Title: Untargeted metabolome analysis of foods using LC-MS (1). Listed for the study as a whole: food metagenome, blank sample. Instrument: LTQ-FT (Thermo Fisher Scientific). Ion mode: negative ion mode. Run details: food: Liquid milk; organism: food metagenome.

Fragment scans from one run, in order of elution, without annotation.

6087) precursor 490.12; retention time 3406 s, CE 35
{"mz": [417.927,444.316,445.210,446.312,447.103,452.290,454.176,455.411,471.979,473.026,480.542], "i": [6,3,8,3,5,9,100,4,9,4,7]}

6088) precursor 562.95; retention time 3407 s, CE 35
{"mz": [245.859,275.003,381.061,446.074,459.884,477.106,491.602,494.753,499.167,504.183,505.723,517.284,525.721,527.334,530.119,544.502,545.604,546.224], "i": [20,64,28,46,59,89,54,28,24,23,50,95,100,24,19,88,96,16]}

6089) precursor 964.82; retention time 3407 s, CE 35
{"mz": [792.246,824.093,894.042,905.429,906.958,908.523,934.470,942.100,950.657], "i": [28,27,87,24,20,13,22,100,34]}

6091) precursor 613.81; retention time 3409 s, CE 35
{"mz": [268.952,381.397,434.383,503.277,521.537,531.521,551.411,552.286,555.587,567.036,568.176,570.386,577.315,578.218], "i": [26,10,19,38,25,30,15,34,10,21,14,14,39,100]}

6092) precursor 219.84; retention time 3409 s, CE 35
{"mz": [176.136,182.891,191.077,192.162,201.232,201.855,214.907], "i": [4,7,3,5,35,100,4]}

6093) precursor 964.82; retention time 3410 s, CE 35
{"mz": [699.923,778.733,796.327,852.951,866.343,891.717,934.451,937.442,947.992,960.212], "i": [51,97,78,24,16,19,50,35,96,100]}

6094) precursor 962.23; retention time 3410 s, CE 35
{"mz": [605.251,944.298,948.461], "i": [18,100,21]}

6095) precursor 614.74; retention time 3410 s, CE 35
{"mz": [332.029,355.394,384.089,424.094,518.943,522.405,542.019,542.697,568.043,569.493,571.709,572.538,577.817,579.047,583.408,596.002,597.273,606.001], "i": [20,13,29,24,12,69,13,13,43,77,18,10,26,12,12,63,100,49]}

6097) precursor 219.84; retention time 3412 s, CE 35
{"mz": [159.163,163.155,173.066,174.946,175.817,178.141,182.883,193.160,200.160,203.121,203.979,204.778], "i": [27,26,91,89,47,25,77,24,27,100,19,59]}

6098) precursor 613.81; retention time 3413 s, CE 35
{"mz": [253.169,316.296,419.288,456.044,482.038,516.508,524.368,537.860,538.957,550.376,552.913,559.388,567.621,589.487,594.865,595.949,596.994,605.076], "i": [62,98,55,50,79,56,99,36,62,38,88,59,61,100,87,81,38,61]}

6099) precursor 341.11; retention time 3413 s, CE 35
{"mz": [179.127,188.936,215.225,242.857,245.256,251.891,255.171,261.229,279.153,281.140,295.072,297.336,299.863,305.202,306.057,321.116,323.233,325.190], "i": [20,12,13,9,11,8,9,10,24,9,18,26,9,28,7,11,100,31]}

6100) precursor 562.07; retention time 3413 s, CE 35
{"mz": [232.765,244.802,405.163,466.379,473.059,480.923,516.323,524.320,526.046,528.283,543.702,544.636,545.247,553.355], "i": [10,25,57,39,8,43,30,49,42,23,100,17,77,20]}

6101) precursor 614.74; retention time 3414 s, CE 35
{"mz": [416.697,454.709,457.205,508.539,532.773,541.876,550.208,566.612,568.308,569.354,570.345,571.273,571.995,573.007,579.087,586.876,596.048,597.035], "i": [41,39,37,79,74,50,54,40,39,42,54,100,62,44,14,47,61,88]}

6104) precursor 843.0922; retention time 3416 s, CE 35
{"mz": [482.880,601.184,685.571,764.804,780.071,796.944,806.604,814.120,824.652,825.785,827.835,838.803], "i": [13,22,10,34,5,34,100,4,25,28,10,12]}

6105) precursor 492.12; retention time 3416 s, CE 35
{"mz": [374.147,381.414,401.454,407.218,417.063,433.240,445.363,446.198,447.481,454.188,455.530,456.330,457.244,463.398,473.793], "i": [5,3,6,4,5,6,44,23,18,56,35,100,4,6,7]}

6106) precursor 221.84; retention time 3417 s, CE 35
{"mz": [85.091,130.998,154.958,174.909,177.147,179.098,185.043,185.891,191.102,193.094,203.012,203.889,204.987,216.965], "i": [3,10,4,3,11,6,4,10,7,8,12,100,8,4]}

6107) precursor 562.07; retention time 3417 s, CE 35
{"mz": [284.109,443.345,462.070,474.397,476.135,507.832,515.438,516.253,517.855,519.134,520.708,524.187,524.881,526.075,536.881,543.548,544.206], "i": [20,33,14,10,36,16,48,76,100,16,28,16,28,86,30,60,15]}

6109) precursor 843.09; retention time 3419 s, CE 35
{"mz": [470.154,535.202,698.388,756.815,766.977,778.462,780.486,794.956,796.754,799.221,821.405,824.692,825.293], "i": [31,37,24,24,14,72,100,28,65,80,35,34,66]}

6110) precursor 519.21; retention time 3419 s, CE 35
{"mz": [319.013,345.141,362.797,412.145,423.447,429.451,446.704,456.347,457.557,473.199,475.156,481.375,482.374,483.276,484.487,489.032,502.234,510.048], "i": [29,34,13,16,32,11,15,60,21,55,13,18,12,100,10,36,12,45]}

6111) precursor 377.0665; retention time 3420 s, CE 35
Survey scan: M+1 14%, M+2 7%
{"mz": [297.137,298.174], "i": [100,15]}

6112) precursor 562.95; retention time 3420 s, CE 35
{"mz": [327.388,332.029,356.217,417.224,420.076,434.196,500.706,503.159,512.469,516.036,517.203,519.023,526.078,527.243,535.167,544.063,545.260,554.506], "i": [9,10,11,15,17,44,16,23,19,44,100,18,13,22,16,10,17,64]}

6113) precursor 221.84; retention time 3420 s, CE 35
{"mz": [113.030,123.032,131.060,143.962,151.011,161.080,163.181,177.983,179.067,184.927,187.111,203.916,205.022], "i": [23,4,5,3,4,7,6,4,4,3,6,100,23]}

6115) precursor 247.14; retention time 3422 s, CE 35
{"mz": [229.191], "i": [100]}

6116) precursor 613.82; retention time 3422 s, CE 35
{"mz": [271.197,311.205,315.164,439.148,463.432,465.092,479.825,517.171,529.154,545.030,552.238,567.625,569.381,570.098,578.386,582.540,584.964,595.877], "i": [19,28,11,14,48,29,24,11,14,12,12,100,54,43,36,36,13,33]}

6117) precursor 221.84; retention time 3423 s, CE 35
{"mz": [81.024,130.884,161.076,175.994,177.140,178.110,193.059,194.243,203.239,203.858,204.895], "i": [3,6,5,4,11,4,4,4,25,100,7]}

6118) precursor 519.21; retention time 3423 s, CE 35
{"mz": [320.706,358.065,360.144,377.160,381.136,418.000,422.891,433.954,463.251,473.108,475.083,479.772,482.224,483.132,484.091,495.848,500.611,501.613], "i": [7,9,11,13,14,15,7,12,10,60,54,9,51,100,20,84,17,56]}

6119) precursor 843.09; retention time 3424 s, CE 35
{"mz": [631.234,728.557,757.281,780.284,782.992,794.086,796.403,801.956,821.623,824.690,826.007], "i": [13,36,100,16,18,20,15,25,66,33,9]}

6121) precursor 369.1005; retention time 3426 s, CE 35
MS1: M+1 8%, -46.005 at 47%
{"mz": [323.186,325.157,351.043], "i": [100,4,15]}

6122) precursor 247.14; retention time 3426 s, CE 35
{"mz": [229.124,231.126], "i": [100,5]}

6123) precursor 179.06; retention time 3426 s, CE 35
{"mz": [87.013,88.892,100.903,109.084,111.066,113.070,118.990,123.013,123.977,130.994,135.055,137.007,143.034,150.100,151.007,161.021,164.031], "i": [13,100,6,5,7,39,43,6,16,39,57,11,75,8,16,83,15]}

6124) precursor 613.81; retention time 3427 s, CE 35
{"mz": [261.114,519.077,523.105,525.027,537.043,539.362,545.151,545.780,554.157,555.050,567.026,567.762,568.399,569.726,570.427,577.241,594.967,596.751], "i": [34,25,32,26,26,29,34,100,42,61,26,60,23,55,31,91,28,81]}

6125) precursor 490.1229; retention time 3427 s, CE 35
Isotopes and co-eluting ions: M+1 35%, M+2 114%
{"mz": [285.166,310.120,311.248,320.714,361.177,391.198,401.741,404.211,428.214,435.135,445.404,446.332,447.096,454.195,456.363,469.099,473.001,474.163], "i": [4,4,6,4,8,4,3,13,3,7,73,18,6,60,100,3,5,18]}

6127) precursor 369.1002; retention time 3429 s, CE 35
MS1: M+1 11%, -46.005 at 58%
{"mz": [323.172,333.298,351.308], "i": [100,7,12]}

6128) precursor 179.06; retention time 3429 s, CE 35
{"mz": [82.929,86.912,88.924,95.077,113.065,118.945,123.040,130.946,134.922,143.091,148.997,151.028,159.040,160.875,162.927], "i": [10,4,40,5,33,35,5,8,55,100,28,29,5,49,5]}

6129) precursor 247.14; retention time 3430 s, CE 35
{"mz": [229.178], "i": [100]}

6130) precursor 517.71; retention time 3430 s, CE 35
{"mz": [258.937,408.195,417.382,442.965,445.993,454.224,462.023,467.161,469.084,470.990,472.969,478.946,480.335,481.311,482.370,499.832,500.750,508.751], "i": [7,6,5,9,8,27,7,8,6,20,9,9,13,18,100,31,5,34]}

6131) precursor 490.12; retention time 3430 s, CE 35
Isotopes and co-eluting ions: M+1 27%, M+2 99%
{"mz": [375.302,393.243,443.388,454.263,472.110], "i": [3,4,4,100,4]}

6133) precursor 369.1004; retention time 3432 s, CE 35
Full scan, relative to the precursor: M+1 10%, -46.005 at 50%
{"mz": [323.123,333.186,351.202], "i": [100,5,17]}

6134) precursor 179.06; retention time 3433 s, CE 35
{"mz": [86.884,88.968,96.862,100.923,115.104,118.964,121.154,135.022,142.957,148.974,151.117,159.013,161.058], "i": [10,76,26,14,31,79,12,51,81,41,33,11,100]}

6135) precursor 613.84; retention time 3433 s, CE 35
{"mz": [235.960,243.179,256.825,323.080,418.802,420.495,479.136,485.694,503.375,517.275,532.182,568.505,569.359,570.480,578.144,586.778,594.889,596.063], "i": [35,28,44,62,100,30,23,16,40,14,26,15,27,77,67,74,29,54]}

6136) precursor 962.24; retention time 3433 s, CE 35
{"mz": [653.595,756.281,843.638,846.965,899.654,935.676,941.675,943.641,958.927], "i": [28,75,56,21,76,15,9,37,100]}

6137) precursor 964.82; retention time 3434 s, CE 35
{"mz": [336.034,756.831,789.899,920.603,946.666,949.153], "i": [36,50,41,45,100,24]}

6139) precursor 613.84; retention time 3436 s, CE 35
{"mz": [232.841,300.196,303.250,313.158,327.216,391.277,417.196,425.427,505.316,507.951,528.083,552.243,553.535,567.949,568.619,578.276,595.734], "i": [29,36,17,60,88,21,24,67,100,77,22,42,34,62,24,44,62]}

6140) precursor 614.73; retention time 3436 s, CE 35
{"mz": [410.269,446.815,457.399,479.052,518.016,523.891,530.173,534.286,541.965,544.436,555.264,568.299,572.051,578.254,597.098,598.163,602.840,612.042], "i": [10,44,100,14,9,22,17,11,26,29,15,10,14,62,90,28,35,10]}

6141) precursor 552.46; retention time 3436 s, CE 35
{"mz": [222.064,255.206,281.946,321.767,362.282,384.024,393.986,439.409,456.535,462.041,466.977,505.991,507.161,509.184,514.197,516.025,534.020,535.401], "i": [26,22,32,25,19,24,42,16,16,17,35,98,78,27,78,92,49,100]}

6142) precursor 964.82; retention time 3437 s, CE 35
{"mz": [892.855,946.716,947.728], "i": [100,39,19]}

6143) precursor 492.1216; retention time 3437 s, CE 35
{"mz": [313.101,342.784,439.042,445.503,446.424,448.815,454.309,455.349,456.305,471.153,473.352,473.985], "i": [6,5,4,30,5,4,63,20,100,4,4,5]}

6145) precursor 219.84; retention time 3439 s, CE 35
{"mz": [112.921,145.070,158.919,161.051,163.182,164.077,167.133,171.033,172.106,172.981,176.136,176.871,184.864,190.942,192.052,198.945,202.875,204.010], "i": [17,24,14,16,11,13,22,10,25,41,59,16,12,13,9,41,100,42]}

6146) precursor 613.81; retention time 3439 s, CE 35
{"mz": [411.320,445.409,461.105,480.126,485.071,507.394,516.848,540.537,541.163,555.588,567.386,568.002,569.418,577.846,578.520,581.160,595.281,596.998], "i": [22,24,53,19,20,22,38,52,24,48,100,95,21,60,45,61,86,30]}

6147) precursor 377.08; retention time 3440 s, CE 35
{"mz": [297.203,298.223,331.103,339.209,341.264,342.172,359.007], "i": [100,17,5,4,4,3,5]}

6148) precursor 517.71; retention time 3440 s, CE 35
{"mz": [215.801,402.286,425.794,428.151,435.036,438.128,442.980,445.187,446.363,454.325,455.135,469.719,471.306,471.927,479.262,482.290,487.371,490.243], "i": [5,4,15,6,11,4,7,4,38,6,4,4,37,27,12,100,5,11]}

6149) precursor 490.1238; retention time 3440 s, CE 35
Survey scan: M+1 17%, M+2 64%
{"mz": [443.727,452.165,454.277,455.346,471.953], "i": [8,4,100,6,10]}

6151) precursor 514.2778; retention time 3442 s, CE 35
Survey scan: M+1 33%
{"mz": [243.939,258.995,333.109,353.086,370.036,371.280,387.122,394.230,412.445,426.029,430.210,438.812,476.070,478.172,478.972,496.296,497.462,512.302], "i": [8,10,12,8,18,12,19,7,8,6,6,6,44,56,14,100,40,11]}

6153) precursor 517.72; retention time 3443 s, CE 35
{"mz": [285.307,289.079,321.265,395.323,405.465,411.205,421.155,446.212,454.288,471.463,473.299,480.185,481.433,482.156,485.512,497.601,500.343,509.933], "i": [8,7,7,10,6,8,29,14,17,19,16,13,44,100,6,14,9,8]}

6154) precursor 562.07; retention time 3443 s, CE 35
{"mz": [214.085,360.246,373.333,425.915,445.884,470.160,473.132,474.107,488.113,490.331,504.669,516.461,517.727,526.088,527.047,532.034,543.304,543.997], "i": [9,9,12,24,13,22,14,48,15,38,21,14,23,100,21,10,25,51]}

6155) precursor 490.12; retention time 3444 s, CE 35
{"mz": [341.400,454.249,472.300], "i": [5,100,4]}

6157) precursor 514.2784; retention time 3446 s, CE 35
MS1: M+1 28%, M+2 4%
{"mz": [335.170,340.248,351.387,353.402,354.372,394.454,412.470,414.275,415.370,430.831,432.521,454.428,470.081,476.161,478.216,495.923,496.526,512.324], "i": [34,9,21,66,19,13,30,12,9,37,16,14,11,45,46,22,100,23]}

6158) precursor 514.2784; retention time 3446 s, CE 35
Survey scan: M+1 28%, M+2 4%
{"mz": [273.132,353.337,354.337,367.446,385.223,389.318,396.378,403.414,413.279,415.488,431.319,455.159,469.164,472.129,478.717,496.601,497.290,498.360], "i": [26,54,39,42,27,11,11,16,18,34,20,14,56,20,48,51,37,100]}

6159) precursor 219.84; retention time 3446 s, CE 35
{"mz": [88.967,100.973,108.918,147.135,150.099,159.052,163.034,164.143,172.939,173.895,174.918,176.027,182.989,183.890,184.906,191.084,202.969,204.939], "i": [27,15,14,100,87,22,14,20,43,82,35,89,13,23,30,47,50,78]}

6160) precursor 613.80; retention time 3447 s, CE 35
{"mz": [269.163,276.856,457.125,509.402,511.148,533.306,541.056,566.629,568.252,569.160,569.839,572.319,578.113,581.116,586.108,594.947,595.941,596.906], "i": [26,23,21,27,33,49,92,56,56,51,62,46,100,55,43,31,49,42]}

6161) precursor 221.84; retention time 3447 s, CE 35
{"mz": [97.094,151.036,177.218,177.977,183.887,184.971,191.070,203.899], "i": [3,6,9,8,6,5,7,100]}

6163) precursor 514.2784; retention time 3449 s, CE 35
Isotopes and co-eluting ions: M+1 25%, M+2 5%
{"mz": [351.200,353.356,354.390,368.394,369.379,371.354,389.349,412.365,413.679,417.355,430.455,431.466,468.661,478.218,479.361,496.370,497.475,512.485], "i": [31,92,47,12,32,47,15,45,11,9,22,12,11,57,11,100,24,11]}

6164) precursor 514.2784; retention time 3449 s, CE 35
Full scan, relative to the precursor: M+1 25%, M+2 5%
{"mz": [341.273,351.208,353.306,354.420,370.342,389.046,407.067,412.442,413.381,419.219,431.391,432.487,469.108,479.367,480.146,496.546,497.542,498.548], "i": [23,37,72,67,22,19,56,18,77,29,61,21,70,36,25,65,100,23]}

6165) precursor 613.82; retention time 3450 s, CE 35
{"mz": [192.008,222.832,271.106,300.249,411.652,439.298,445.057,455.972,492.328,511.934,517.918,551.167,568.126,576.402,577.415,589.706,595.046,596.413], "i": [16,23,17,33,21,18,33,32,15,21,23,21,100,31,45,21,24,73]}

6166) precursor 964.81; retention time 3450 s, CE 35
{"mz": [702.090,778.728,839.258,867.998,890.858,895.920,901.287,920.853,929.023,936.947,946.902], "i": [94,87,36,19,100,31,36,56,87,74,89]}

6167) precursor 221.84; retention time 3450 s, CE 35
{"mz": [86.961,125.000,160.991,175.928,185.907,193.237,203.814,206.251], "i": [6,7,4,3,4,3,100,6]}

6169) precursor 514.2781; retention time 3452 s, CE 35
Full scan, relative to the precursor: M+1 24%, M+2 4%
{"mz": [245.065,315.380,334.022,351.310,353.394,354.380,369.332,371.409,372.376,413.211,414.411,415.154,424.886,469.342,470.661,496.481,497.590,498.465], "i": [15,12,16,20,76,31,22,27,15,12,17,11,12,15,13,100,57,29]}

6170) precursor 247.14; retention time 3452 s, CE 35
{"mz": [229.110], "i": [100]}

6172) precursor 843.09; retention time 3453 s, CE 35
{"mz": [271.314,493.204,696.468,752.459,774.980,775.652,778.777,796.951,805.148,821.431,824.634], "i": [22,22,52,86,31,30,28,78,100,70,43]}

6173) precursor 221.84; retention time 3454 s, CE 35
{"mz": [130.983,172.978,176.935,181.180,183.046,184.106,191.946,192.969,203.845,205.200,206.073], "i": [7,6,5,4,4,4,5,6,100,9,22]}

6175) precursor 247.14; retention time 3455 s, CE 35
{"mz": [229.128], "i": [100]}

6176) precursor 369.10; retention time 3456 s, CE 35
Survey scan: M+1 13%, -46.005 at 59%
{"mz": [323.158,351.151], "i": [100,20]}

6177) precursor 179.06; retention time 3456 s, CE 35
{"mz": [70.901,89.035,95.076,101.041,106.875,109.003,112.891,132.939,134.025,134.937,143.008,150.958,160.987,161.812], "i": [6,59,7,14,29,30,8,13,12,79,100,27,13,5]}

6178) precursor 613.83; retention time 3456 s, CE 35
{"mz": [252.891,258.723,423.381,426.340,441.201,483.364,495.738,517.563,527.445,540.319,554.120,567.341,571.322,578.139,592.924,595.177,596.040,597.393], "i": [22,44,10,11,32,12,29,19,11,39,46,64,9,100,10,62,41,20]}
